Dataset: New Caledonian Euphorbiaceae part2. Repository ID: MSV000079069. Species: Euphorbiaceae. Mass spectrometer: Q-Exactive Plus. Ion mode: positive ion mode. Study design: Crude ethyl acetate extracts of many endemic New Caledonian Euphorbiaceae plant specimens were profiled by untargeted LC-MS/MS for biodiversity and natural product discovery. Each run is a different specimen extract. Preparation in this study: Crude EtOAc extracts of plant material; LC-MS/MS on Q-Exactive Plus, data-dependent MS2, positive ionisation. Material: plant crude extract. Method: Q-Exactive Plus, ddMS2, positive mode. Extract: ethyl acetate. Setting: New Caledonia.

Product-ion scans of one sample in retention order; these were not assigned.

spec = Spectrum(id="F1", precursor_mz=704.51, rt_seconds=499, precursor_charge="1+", peaks={419.2253: 4, 420.2299: 1, 704.5004: 100})

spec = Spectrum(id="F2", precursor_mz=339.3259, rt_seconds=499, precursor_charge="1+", peaks={57.0712: 100, 69.0712: 74, 71.0869: 72, 81.0713: 47, 83.0868: 64, 85.1025: 39, 95.0869: 46, 97.1026: 54, 121.1026: 37, 135.1182: 36})

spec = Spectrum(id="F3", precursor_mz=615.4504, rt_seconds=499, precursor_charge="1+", peaks={331.1758: 2, 332.1791: 1, 615.4503: 100})

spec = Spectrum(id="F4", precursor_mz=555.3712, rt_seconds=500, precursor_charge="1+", peaks={57.0709: 13, 81.0708: 21, 89.0608: 100, 93.0711: 18, 95.0865: 27, 109.1028: 21, 133.0871: 15, 147.1188: 16, 230.0334: 13, 555.3678: 55})

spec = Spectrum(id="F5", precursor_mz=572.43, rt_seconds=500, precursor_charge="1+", peaks={287.1483: 3, 572.4255: 100})

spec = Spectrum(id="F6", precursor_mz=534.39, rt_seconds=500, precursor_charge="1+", peaks={63.9476: 6, 145.0290: 44, 146.0325: 5, 177.0554: 100, 178.0588: 18})

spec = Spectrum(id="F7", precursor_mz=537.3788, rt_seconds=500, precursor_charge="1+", peaks={57.0709: 2, 89.0606: 3, 137.0365: 2, 209.1825: 2, 306.8430: 3, 311.2926: 2, 406.7238: 3, 421.3298: 3, 477.3554: 16, 537.3784: 100})

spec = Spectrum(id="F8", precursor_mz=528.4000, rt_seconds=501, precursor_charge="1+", peaks={63.8244: 4, 243.1212: 3, 528.3975: 100})

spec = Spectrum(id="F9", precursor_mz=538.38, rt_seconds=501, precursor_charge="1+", peaks={69.0707: 12, 71.0862: 7, 81.0708: 8, 95.0863: 9, 109.1020: 7, 421.3300: 8, 422.3319: 8, 477.3540: 11, 478.3593: 11, 538.3807: 100})

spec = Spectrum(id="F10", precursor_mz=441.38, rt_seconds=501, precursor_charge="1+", peaks={69.0711: 34, 81.0711: 36, 95.0869: 100, 107.0869: 51, 109.1026: 78, 121.1027: 59, 123.1182: 44, 133.1025: 40, 135.1183: 44, 203.1814: 65})

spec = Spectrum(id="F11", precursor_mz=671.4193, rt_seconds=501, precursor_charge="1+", peaks={63.9413: 43, 63.9451: 29, 133.0874: 5, 177.0563: 39, 318.8452: 5, 395.8624: 6, 555.3721: 8, 611.3947: 17, 663.0399: 5, 671.4172: 100})

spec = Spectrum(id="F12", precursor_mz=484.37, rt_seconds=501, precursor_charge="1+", peaks={81.0713: 3, 95.0869: 5, 107.0867: 3, 109.1026: 6, 119.0870: 2, 133.1024: 2, 135.1183: 3, 147.1182: 2, 161.1342: 2, 484.3736: 100})

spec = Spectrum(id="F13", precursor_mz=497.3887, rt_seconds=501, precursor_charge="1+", peaks={55.0555: 48, 57.0711: 82, 69.0711: 100, 71.0868: 53, 81.0711: 61, 83.0868: 95, 85.1024: 37, 95.0868: 63, 97.1025: 77, 109.1024: 42})

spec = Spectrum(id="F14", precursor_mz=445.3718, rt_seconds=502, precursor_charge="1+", peaks={81.0712: 52, 85.0661: 34, 95.0868: 100, 107.0869: 50, 109.1024: 87, 111.0817: 67, 121.1025: 59, 123.1180: 43, 135.1181: 64, 149.1339: 42})

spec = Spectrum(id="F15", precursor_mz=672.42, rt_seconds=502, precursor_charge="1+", peaks={81.0712: 5, 89.0608: 21, 95.0865: 6, 177.0563: 78, 335.2213: 6, 555.3705: 11, 556.3705: 7, 611.3902: 25, 612.4004: 6, 672.4182: 100})

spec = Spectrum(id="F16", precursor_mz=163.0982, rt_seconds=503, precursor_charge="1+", peaks={54.0348: 74, 81.0455: 67, 95.0611: 12, 107.0862: 10, 121.0644: 8, 121.0767: 7, 122.0719: 90, 123.0795: 8, 136.0874: 40, 163.0985: 100})

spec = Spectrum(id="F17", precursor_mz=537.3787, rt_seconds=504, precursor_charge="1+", peaks={57.0710: 11, 63.9463: 100, 69.0710: 8, 71.0866: 11, 89.0609: 14, 95.0869: 8, 97.1025: 8, 117.0559: 14, 421.3308: 23, 477.3537: 14})

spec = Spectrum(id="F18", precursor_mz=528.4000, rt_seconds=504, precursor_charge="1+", peaks={64.0028: 2, 64.0066: 3, 89.0610: 2, 95.0866: 3, 107.0869: 2, 109.1024: 2, 123.1177: 1, 133.1025: 1, 243.1223: 3, 528.3997: 100})

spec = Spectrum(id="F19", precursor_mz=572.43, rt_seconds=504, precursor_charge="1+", peaks={63.9429: 7, 89.0607: 2, 287.1476: 3, 572.4245: 100})

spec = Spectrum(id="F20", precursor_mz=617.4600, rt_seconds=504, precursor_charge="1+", peaks={81.0709: 1, 85.0772: 1, 89.0609: 1, 95.0866: 1, 109.1020: 1, 121.1022: 1, 319.2268: 1, 617.4623: 100})

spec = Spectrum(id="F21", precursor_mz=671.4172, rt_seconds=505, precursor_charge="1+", peaks={63.9436: 100, 71.0867: 6, 81.0707: 7, 89.0607: 31, 95.0867: 7, 177.0556: 55, 198.0910: 6, 555.3655: 25, 611.3933: 25, 671.4113: 96})

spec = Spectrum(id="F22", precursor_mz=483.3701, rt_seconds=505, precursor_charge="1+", peaks={81.0710: 35, 95.0867: 47, 107.0866: 32, 109.1023: 37, 119.0866: 20, 121.1023: 31, 123.1179: 21, 135.1178: 21, 147.1179: 18, 483.3691: 100})

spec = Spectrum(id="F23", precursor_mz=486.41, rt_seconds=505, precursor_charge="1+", peaks={69.0710: 36, 81.0710: 78, 95.0866: 100, 107.0867: 66, 109.1023: 68, 119.0867: 37, 121.1022: 58, 123.1179: 41, 133.1022: 37, 135.1179: 41})

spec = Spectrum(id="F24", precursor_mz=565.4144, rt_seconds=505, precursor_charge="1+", peaks={57.0710: 6, 81.0710: 6, 89.0608: 8, 95.0865: 6, 311.2967: 100, 505.3677: 11})

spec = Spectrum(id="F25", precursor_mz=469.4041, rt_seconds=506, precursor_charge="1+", peaks={69.0705: 49, 81.0704: 61, 95.0860: 100, 107.0858: 42, 109.1015: 95, 121.1014: 65, 123.1170: 55, 135.1169: 49, 147.1168: 41, 149.1326: 44})

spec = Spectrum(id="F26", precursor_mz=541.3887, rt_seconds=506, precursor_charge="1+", peaks={89.0604: 18, 133.0861: 5, 439.3180: 6, 455.3502: 100, 456.3539: 16})

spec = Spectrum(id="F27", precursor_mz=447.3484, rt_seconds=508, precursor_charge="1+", peaks={57.0709: 7, 69.0707: 4, 83.0867: 4, 89.0610: 14, 95.0867: 7, 149.0247: 8, 150.9509: 5, 342.1494: 4, 440.0334: 4, 447.3476: 100})

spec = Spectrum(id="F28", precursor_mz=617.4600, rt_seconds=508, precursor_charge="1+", peaks={63.9766: 4, 95.0864: 2, 145.0291: 13, 177.0553: 49, 178.0589: 2, 617.4612: 100})

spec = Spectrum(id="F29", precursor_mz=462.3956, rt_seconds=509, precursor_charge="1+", peaks={81.0706: 24, 95.0862: 58, 109.1018: 53, 111.0810: 100, 121.1017: 25, 123.1173: 31, 135.1173: 26, 149.1330: 36, 165.1280: 27, 205.1956: 26})

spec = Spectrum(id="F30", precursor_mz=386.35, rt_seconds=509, peaks={81.0710: 58, 95.0866: 100, 107.0867: 48, 109.1023: 88, 111.0816: 81, 121.1023: 53, 123.1179: 57, 135.1179: 47, 149.1336: 47, 165.1286: 42})

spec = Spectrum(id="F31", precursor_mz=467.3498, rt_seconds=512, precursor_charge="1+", peaks={69.0706: 6, 81.0705: 9, 95.0860: 16, 107.0858: 8, 109.1016: 14, 121.1014: 8, 123.1169: 7, 135.1171: 6, 149.1321: 7, 467.3493: 100})

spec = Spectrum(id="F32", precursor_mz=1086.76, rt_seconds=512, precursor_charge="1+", peaks={1085.7537: 89, 1086.7562: 100})

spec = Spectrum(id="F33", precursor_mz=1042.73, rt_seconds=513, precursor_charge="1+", peaks={1041.7278: 90, 1042.7303: 100})

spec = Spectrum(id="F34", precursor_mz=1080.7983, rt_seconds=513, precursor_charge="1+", peaks={83.0869: 4, 85.1025: 20, 87.0454: 20, 89.0610: 100, 97.1026: 5, 117.0925: 7, 133.0872: 23})

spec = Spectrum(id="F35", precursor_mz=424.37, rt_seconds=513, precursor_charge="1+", peaks={69.0712: 42, 81.0712: 49, 83.0868: 53, 95.0869: 97, 107.0869: 68, 109.1025: 100, 121.1026: 75, 123.1182: 44, 133.1025: 47, 135.1182: 53})

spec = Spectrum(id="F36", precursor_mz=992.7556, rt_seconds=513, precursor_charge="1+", peaks={69.0712: 5, 71.0868: 25, 73.0661: 11, 83.0869: 4, 85.1025: 19, 87.0454: 18, 89.0610: 100, 97.1025: 5, 117.0924: 7, 133.0873: 23})

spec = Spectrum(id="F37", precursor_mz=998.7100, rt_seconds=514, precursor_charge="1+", peaks={997.7039: 95, 998.7075: 100})

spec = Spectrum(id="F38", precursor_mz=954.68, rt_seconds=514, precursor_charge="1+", peaks={953.6778: 92, 954.6810: 100})

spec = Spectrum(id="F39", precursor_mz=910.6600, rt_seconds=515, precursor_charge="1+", peaks={909.6522: 91, 910.6552: 100})

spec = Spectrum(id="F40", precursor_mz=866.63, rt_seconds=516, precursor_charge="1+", peaks={865.6220: 91, 866.6254: 100})

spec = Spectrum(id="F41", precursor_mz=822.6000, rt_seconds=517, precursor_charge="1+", peaks={96.7754: 1, 822.6009: 100})

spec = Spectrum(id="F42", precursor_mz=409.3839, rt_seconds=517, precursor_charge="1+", peaks={81.0705: 42, 95.0861: 100, 107.0861: 42, 109.1017: 97, 121.1016: 66, 123.1172: 59, 135.1172: 62, 149.1328: 68, 163.1484: 42, 191.1797: 47})

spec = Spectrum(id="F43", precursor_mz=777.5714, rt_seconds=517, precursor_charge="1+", peaks={777.5712: 100})

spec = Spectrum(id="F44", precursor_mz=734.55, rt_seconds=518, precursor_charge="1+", peaks={733.5438: 100, 734.5472: 78})

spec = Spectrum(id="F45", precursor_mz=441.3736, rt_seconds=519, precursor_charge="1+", peaks={69.0706: 32, 81.0705: 34, 95.0861: 94, 97.1017: 41, 107.0861: 36, 109.1017: 100, 121.1016: 44, 123.1171: 34, 135.1171: 37, 149.1327: 32})

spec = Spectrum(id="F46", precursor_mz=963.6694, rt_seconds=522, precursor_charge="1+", peaks={433.3071: 100, 434.3108: 11, 493.3277: 16})

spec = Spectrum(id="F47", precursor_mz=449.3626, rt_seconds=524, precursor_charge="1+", peaks={57.0709: 9, 64.0379: 100, 71.0864: 11, 82.9551: 7, 89.0604: 26, 221.8925: 8})

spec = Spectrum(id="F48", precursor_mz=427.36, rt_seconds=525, peaks={63.9414: 24, 81.0704: 27, 83.0859: 24, 95.0859: 89, 107.0858: 46, 109.1014: 100, 121.1014: 66, 123.1169: 27, 135.1169: 34, 149.1324: 26})

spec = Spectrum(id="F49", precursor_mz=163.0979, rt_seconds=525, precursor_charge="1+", peaks={54.0346: 90, 81.0453: 70, 95.0608: 13, 121.0642: 9, 121.0763: 5, 122.0715: 96, 123.0806: 5, 136.0870: 46, 140.0819: 5, 163.0978: 100})

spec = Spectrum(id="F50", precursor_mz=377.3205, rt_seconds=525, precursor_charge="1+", peaks={57.0706: 19, 69.0704: 100, 81.0703: 20, 83.0860: 25, 95.0858: 9, 157.1010: 59, 158.1042: 10, 159.1167: 40, 171.1166: 10, 377.3197: 20})

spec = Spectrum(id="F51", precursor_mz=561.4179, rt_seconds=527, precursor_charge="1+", peaks={145.0287: 33, 177.0551: 100})

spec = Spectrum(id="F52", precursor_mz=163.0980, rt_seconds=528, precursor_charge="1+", peaks={54.0346: 87, 81.0453: 69, 95.0609: 11, 113.9640: 6, 121.0642: 8, 122.0716: 100, 123.0801: 6, 136.0870: 49, 140.0819: 6, 163.0979: 97})

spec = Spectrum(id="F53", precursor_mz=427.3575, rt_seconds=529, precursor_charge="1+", peaks={69.0705: 41, 81.0705: 70, 83.0861: 47, 95.0860: 100, 107.0859: 62, 109.1015: 84, 121.1014: 66, 123.1171: 43, 135.1170: 48, 149.1326: 45})

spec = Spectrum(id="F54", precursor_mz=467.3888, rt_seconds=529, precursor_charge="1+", peaks={69.0705: 62, 81.0704: 79, 95.0860: 100, 107.0859: 55, 109.1015: 100, 121.1015: 44, 123.1170: 58, 145.1012: 51, 159.1169: 65, 201.1638: 52})

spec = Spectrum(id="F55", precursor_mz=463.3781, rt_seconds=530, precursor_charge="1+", peaks={57.0705: 53, 69.0705: 45, 71.0861: 37, 83.0860: 33, 89.0601: 32, 137.0597: 31, 139.0752: 44, 165.0543: 27, 177.0909: 100, 445.3668: 39})

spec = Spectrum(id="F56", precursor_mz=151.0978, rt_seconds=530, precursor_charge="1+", peaks={68.0501: 13, 69.0453: 11, 83.0608: 10, 109.0765: 16, 110.0716: 50, 110.0834: 7, 111.0793: 72, 124.0870: 17, 134.0712: 14, 151.0976: 100})

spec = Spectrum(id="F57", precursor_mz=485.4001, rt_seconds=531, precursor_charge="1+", peaks={69.0706: 59, 81.0705: 79, 93.0704: 43, 95.0859: 100, 107.0859: 52, 109.1014: 94, 121.1013: 84, 123.1170: 60, 135.1169: 44, 149.1325: 45})

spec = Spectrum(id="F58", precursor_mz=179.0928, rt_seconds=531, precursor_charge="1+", peaks={56.0138: 37, 68.0502: 8, 95.0608: 30, 97.0400: 24, 110.0716: 10, 136.0870: 13, 137.0822: 100, 138.1023: 8, 162.1025: 6, 179.0930: 18})

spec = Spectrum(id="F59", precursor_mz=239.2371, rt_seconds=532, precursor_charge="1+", peaks={55.0550: 17, 57.0706: 100, 67.0549: 41, 69.0705: 28, 71.0862: 65, 81.0704: 50, 83.0861: 35, 85.1017: 27, 95.0860: 79, 109.1016: 24})

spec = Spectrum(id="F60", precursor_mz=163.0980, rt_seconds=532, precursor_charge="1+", peaks={54.0346: 82, 81.0453: 65, 95.0609: 12, 121.0641: 9, 121.0763: 5, 122.0715: 99, 123.0791: 7, 136.0870: 47, 140.0819: 6, 163.0979: 100})

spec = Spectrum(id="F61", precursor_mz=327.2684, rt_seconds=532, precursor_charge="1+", peaks={93.0704: 33, 95.0859: 48, 107.0859: 68, 109.1015: 100, 119.0857: 34, 121.1014: 85, 133.1012: 51, 135.1170: 28, 147.1170: 30, 175.1481: 33})

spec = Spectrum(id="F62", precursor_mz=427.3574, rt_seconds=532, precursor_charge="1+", peaks={57.0706: 72, 69.0705: 66, 71.0862: 65, 81.0704: 65, 83.0861: 53, 95.0859: 100, 97.1016: 52, 109.1015: 74, 121.1014: 56, 135.1170: 50})

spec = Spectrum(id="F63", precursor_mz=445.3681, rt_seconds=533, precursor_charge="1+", peaks={57.0706: 65, 69.0705: 87, 71.0862: 47, 81.0704: 58, 83.0861: 65, 95.0860: 59, 97.1015: 43, 107.0859: 36, 139.0754: 100, 177.0911: 39})

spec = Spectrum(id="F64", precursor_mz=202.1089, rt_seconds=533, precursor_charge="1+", peaks={79.0297: 7, 93.0454: 7, 120.0559: 19, 121.0642: 5, 134.0715: 5, 161.0823: 100, 162.0900: 6, 175.0977: 5, 179.0926: 6, 202.1088: 23})

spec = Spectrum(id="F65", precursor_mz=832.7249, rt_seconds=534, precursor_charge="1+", peaks={71.0861: 5, 89.0602: 12, 311.2944: 100, 312.2977: 11})

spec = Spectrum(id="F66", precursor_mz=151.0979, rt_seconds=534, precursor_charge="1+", peaks={68.0501: 13, 69.0453: 11, 83.0609: 10, 109.0764: 15, 110.0716: 54, 110.0832: 7, 111.0794: 73, 124.0871: 16, 134.0713: 12, 151.0976: 100})

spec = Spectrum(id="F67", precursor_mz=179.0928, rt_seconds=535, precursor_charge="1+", peaks={56.0138: 45, 95.0607: 32, 97.0400: 29, 110.0716: 11, 120.0557: 7, 136.0870: 17, 137.0821: 100, 138.1020: 11, 162.1025: 9, 179.0930: 21})

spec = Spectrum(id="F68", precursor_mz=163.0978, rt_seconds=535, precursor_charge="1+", peaks={54.0345: 86, 81.0452: 64, 95.0608: 12, 113.9639: 7, 121.0639: 7, 121.0762: 6, 122.0714: 96, 123.0801: 7, 136.0869: 47, 163.0977: 100})

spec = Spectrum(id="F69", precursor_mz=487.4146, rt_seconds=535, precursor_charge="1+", peaks={69.0705: 41, 81.0703: 63, 95.0859: 100, 107.0858: 43, 109.1014: 81, 121.1013: 49, 123.1170: 56, 135.1168: 37, 149.1325: 33, 163.1481: 35})

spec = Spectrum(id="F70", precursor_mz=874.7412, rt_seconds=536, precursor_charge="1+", peaks={137.0599: 8, 164.0831: 46, 165.0910: 100, 189.0911: 9, 203.1064: 30, 204.1141: 14, 205.1220: 20, 217.1218: 18, 428.3646: 63, 429.3675: 12})

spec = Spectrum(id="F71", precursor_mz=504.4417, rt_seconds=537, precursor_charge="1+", peaks={81.0705: 31, 85.0654: 100, 95.0860: 63, 107.0860: 30, 109.1015: 55, 123.1171: 32, 135.1170: 32, 149.1326: 33, 163.1481: 27, 311.2943: 35})

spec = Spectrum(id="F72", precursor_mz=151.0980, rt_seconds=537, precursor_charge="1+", peaks={67.0298: 7, 68.0502: 12, 69.0454: 11, 83.0610: 9, 109.0766: 16, 110.0717: 55, 111.0795: 69, 124.0872: 18, 134.0714: 15, 151.0978: 100})

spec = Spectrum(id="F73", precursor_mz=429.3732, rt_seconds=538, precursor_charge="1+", peaks={57.0707: 38, 69.0706: 31, 71.0862: 32, 81.0704: 30, 83.0862: 18, 85.1018: 19, 95.0860: 39, 109.1014: 23, 163.1117: 19, 165.0912: 100})

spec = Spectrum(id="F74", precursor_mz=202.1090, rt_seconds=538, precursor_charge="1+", peaks={79.0297: 5, 93.0453: 5, 120.0559: 17, 121.0641: 5, 161.0824: 100, 162.0887: 5, 179.0928: 5, 202.1089: 17})

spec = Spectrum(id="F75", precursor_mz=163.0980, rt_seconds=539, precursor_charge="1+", peaks={54.0346: 87, 81.0453: 64, 95.0608: 13, 113.9640: 8, 121.0642: 8, 121.0762: 6, 122.0715: 100, 136.0870: 51, 140.0820: 6, 163.0978: 100})

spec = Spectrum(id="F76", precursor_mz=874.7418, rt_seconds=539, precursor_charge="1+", peaks={164.0832: 41, 165.0910: 100, 176.0831: 7, 189.0911: 10, 203.1066: 26, 204.1143: 11, 205.1224: 18, 217.1224: 15, 428.3648: 61, 429.3694: 12})

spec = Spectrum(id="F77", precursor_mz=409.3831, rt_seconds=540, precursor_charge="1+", peaks={69.0705: 51, 81.0704: 100, 83.0860: 91, 95.0859: 77, 107.0858: 31, 109.1014: 66, 121.1014: 44, 123.1170: 40, 135.1168: 37, 149.1324: 38})

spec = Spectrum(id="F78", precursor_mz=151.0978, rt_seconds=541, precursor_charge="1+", peaks={68.0501: 11, 69.0454: 11, 83.0609: 10, 109.0765: 17, 110.0717: 54, 110.0834: 7, 111.0795: 71, 124.0872: 17, 134.0714: 12, 151.0978: 100})

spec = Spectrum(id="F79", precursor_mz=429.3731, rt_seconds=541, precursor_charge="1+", peaks={57.0707: 19, 71.0862: 15, 85.1018: 7, 95.0860: 9, 149.0964: 10, 163.1119: 14, 165.0912: 100, 177.0912: 12, 191.1068: 13, 205.1227: 11})

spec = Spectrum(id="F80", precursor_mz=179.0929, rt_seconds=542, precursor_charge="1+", peaks={56.0139: 58, 68.0501: 8, 95.0609: 28, 97.0401: 30, 110.0716: 15, 136.0871: 21, 137.0822: 100, 138.1025: 14, 162.1023: 11, 179.0929: 23})

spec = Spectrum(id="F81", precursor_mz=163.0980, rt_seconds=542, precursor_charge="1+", peaks={54.0346: 88, 81.0453: 69, 95.0608: 12, 113.9640: 13, 121.0637: 8, 121.0764: 6, 122.0716: 100, 123.0805: 6, 136.0870: 46, 163.0979: 98})

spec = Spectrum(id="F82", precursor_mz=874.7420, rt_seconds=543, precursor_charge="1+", peaks={137.0599: 8, 164.0832: 40, 165.0910: 100, 189.0912: 10, 203.1066: 28, 204.1141: 12, 205.1223: 19, 217.1221: 16, 428.3646: 59, 429.3688: 12})

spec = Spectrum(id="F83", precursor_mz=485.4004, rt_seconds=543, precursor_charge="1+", peaks={69.0705: 30, 81.0705: 45, 93.0703: 32, 95.0860: 100, 107.0859: 61, 109.1016: 62, 121.1014: 59, 123.1171: 48, 135.1170: 49, 149.1324: 54})

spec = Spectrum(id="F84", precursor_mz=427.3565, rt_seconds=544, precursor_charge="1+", peaks={69.0705: 36, 81.0704: 66, 95.0859: 100, 107.0859: 66, 109.1015: 86, 121.1014: 63, 123.1170: 47, 135.1169: 46, 147.1168: 39, 149.1324: 48})

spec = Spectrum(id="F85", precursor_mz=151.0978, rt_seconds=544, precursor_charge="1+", peaks={67.0297: 6, 68.0501: 11, 69.0453: 10, 83.0609: 10, 109.0765: 16, 110.0716: 52, 111.0794: 70, 124.0871: 17, 134.0712: 13, 151.0977: 100})

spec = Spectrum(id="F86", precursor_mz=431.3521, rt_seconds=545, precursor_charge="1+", peaks={57.0706: 33, 71.0862: 26, 85.1017: 13, 151.0754: 36, 165.0548: 15, 165.0910: 17, 167.0703: 100, 189.0909: 11, 193.0859: 13, 207.1016: 12})

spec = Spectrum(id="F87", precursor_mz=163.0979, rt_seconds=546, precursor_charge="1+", peaks={54.0346: 86, 81.0453: 65, 95.0608: 11, 113.9639: 13, 121.0636: 8, 121.0762: 7, 122.0715: 100, 123.0802: 7, 136.0870: 52, 163.0978: 100})

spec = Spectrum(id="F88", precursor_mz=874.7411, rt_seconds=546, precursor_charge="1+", peaks={137.0598: 8, 164.0833: 40, 165.0911: 100, 189.0911: 9, 203.1068: 26, 204.1148: 11, 205.1225: 17, 217.1224: 16, 428.3652: 57, 429.3708: 10})

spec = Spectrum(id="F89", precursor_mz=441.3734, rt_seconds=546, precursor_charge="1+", peaks={69.0706: 29, 81.0705: 36, 95.0861: 100, 97.1017: 37, 107.0860: 43, 109.1017: 97, 121.1014: 39, 123.1171: 36, 135.1172: 38, 149.1328: 30})

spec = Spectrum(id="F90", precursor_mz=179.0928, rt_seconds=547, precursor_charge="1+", peaks={56.0138: 45, 95.0608: 28, 97.0400: 27, 97.0765: 9, 110.0716: 13, 136.0869: 20, 137.0822: 100, 138.1025: 15, 162.1023: 12, 179.0930: 19})

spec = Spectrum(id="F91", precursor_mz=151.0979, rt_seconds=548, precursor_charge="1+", peaks={67.0297: 7, 68.0501: 11, 69.0454: 9, 83.0609: 9, 109.0765: 15, 110.0717: 49, 111.0795: 66, 124.0871: 15, 134.0714: 13, 151.0977: 100})

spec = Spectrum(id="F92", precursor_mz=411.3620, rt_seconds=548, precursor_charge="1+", peaks={57.0706: 9, 69.0705: 9, 71.0861: 11, 81.0704: 79, 95.0859: 16, 107.0493: 13, 109.1013: 10, 157.1011: 12, 163.1480: 14, 411.3618: 100})

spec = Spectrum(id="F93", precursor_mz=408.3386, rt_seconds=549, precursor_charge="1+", peaks={69.0704: 36, 81.0703: 42, 95.0859: 69, 107.0857: 39, 109.1014: 75, 121.1013: 42, 137.1324: 90, 189.1637: 34, 229.1949: 36, 365.3201: 100})

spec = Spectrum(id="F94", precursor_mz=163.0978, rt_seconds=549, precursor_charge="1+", peaks={54.0346: 77, 81.0452: 66, 95.0608: 12, 113.9639: 14, 121.0636: 8, 122.0715: 87, 123.0803: 7, 136.0870: 45, 146.0712: 6, 163.0978: 100})

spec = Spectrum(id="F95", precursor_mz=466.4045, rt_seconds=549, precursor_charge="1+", peaks={81.0704: 3, 86.0969: 3, 95.0859: 5, 107.0859: 3, 109.1015: 19, 121.1014: 3, 135.1169: 4, 161.1326: 3, 438.3741: 3, 466.4042: 100})

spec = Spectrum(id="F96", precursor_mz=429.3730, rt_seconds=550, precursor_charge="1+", peaks={57.0706: 21, 71.0862: 13, 85.1016: 9, 95.0859: 8, 149.0961: 13, 163.1118: 18, 165.0910: 100, 177.0910: 14, 191.1066: 14, 205.1222: 14})

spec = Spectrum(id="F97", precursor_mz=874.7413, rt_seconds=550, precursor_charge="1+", peaks={138.0676: 10, 164.0832: 44, 165.0910: 100, 189.0910: 10, 203.1066: 29, 204.1141: 12, 205.1223: 19, 217.1224: 15, 428.3646: 59, 429.3692: 9})

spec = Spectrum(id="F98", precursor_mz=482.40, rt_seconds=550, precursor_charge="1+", peaks={56.0502: 26, 84.0813: 34, 95.0860: 23, 107.0858: 20, 109.1014: 32, 110.0968: 15, 119.0857: 11, 121.1014: 17, 464.3906: 12, 482.3984: 100})

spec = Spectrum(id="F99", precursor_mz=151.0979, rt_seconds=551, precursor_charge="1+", peaks={67.0298: 8, 68.0501: 11, 69.0454: 11, 83.0609: 9, 109.0765: 16, 110.0716: 50, 111.0795: 72, 124.0871: 16, 134.0713: 12, 151.0977: 100})

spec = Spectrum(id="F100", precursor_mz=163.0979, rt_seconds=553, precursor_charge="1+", peaks={54.0346: 94, 81.0453: 71, 95.0608: 14, 113.9639: 19, 121.0639: 7, 121.0762: 8, 122.0715: 100, 123.0802: 7, 136.0869: 51, 163.0978: 99})
